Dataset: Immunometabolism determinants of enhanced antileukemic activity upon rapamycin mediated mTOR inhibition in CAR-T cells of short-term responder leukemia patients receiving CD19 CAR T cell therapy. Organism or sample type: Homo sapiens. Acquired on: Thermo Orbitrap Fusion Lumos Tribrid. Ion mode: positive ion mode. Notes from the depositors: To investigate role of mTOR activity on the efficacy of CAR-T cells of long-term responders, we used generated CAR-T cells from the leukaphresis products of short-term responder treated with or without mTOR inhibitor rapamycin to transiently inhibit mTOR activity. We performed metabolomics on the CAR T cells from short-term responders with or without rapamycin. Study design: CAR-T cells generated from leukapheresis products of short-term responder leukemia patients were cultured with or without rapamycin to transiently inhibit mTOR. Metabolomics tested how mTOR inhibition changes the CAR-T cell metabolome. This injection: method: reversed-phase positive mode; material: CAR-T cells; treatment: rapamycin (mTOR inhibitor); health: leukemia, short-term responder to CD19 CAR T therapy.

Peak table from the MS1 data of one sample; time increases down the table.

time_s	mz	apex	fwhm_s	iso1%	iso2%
68	142.026	6.7e5	3	-	-
68	154.047	6.5e5	4	-	-
68	316.982	6.2e5	3	-	-
68	238.092	6.1e5	5	-	-
68	260.074	5.2e5	5	-	-
68	225.061	4.7e5	37	-	-
68	171.017	4.0e5	4	-	-
68	328.055	3.8e5	2	-	-
68	164.008	3.7e5	4	-	-
68	463.086	3.6e5	3	-	-
68	158.003	3.1e5	5	-	-
69	110.027	1.6e6	3	-	-
69	220.082	1.6e6	5	-	-
69	152.032	1.4e6	6	-	-
69	358.997	1.2e6	3	-	-
69	273.075	1.1e6	3	-	-
69	198.097	9.9e5	5	-	-
69	163.978	8.6e5	4	-	-
69	163.940	6.3e5	5	-	-
69	198.053	5.9e5	4	-	-
69	259.059	5.7e5	2	-	-
69	249.046	5.5e5	4	-	-
69	110.009	5.4e5	5	-	-
69	434.144	5.3e5	3	-	-
69	149.609	4.6e5	4	-	-
69	420.015	4.4e5	2	-	-
69	151.035	4.4e5	3	-	-
69	268.103	3.7e5	4	-	-
69	373.082	3.4e5	3	-	-
69	265.023	3.4e5	4	-	-
69	149.067	3.2e5	5	-	-
69	139.982	1.8e6	5	-	-
69	221.019	1.8e6	4	-	-
69	331.070	1.4e6	4	-	-
69	156.042	1.4e6	4	-	-
69	518.190	1.4e6	3	-	-
69	353.052	9.9e5	4	-	-
69	427.089	9.0e5	4	-	-
69	116.966	7.3e5	5	-	-
69	159.076	7.2e5	3	-	-
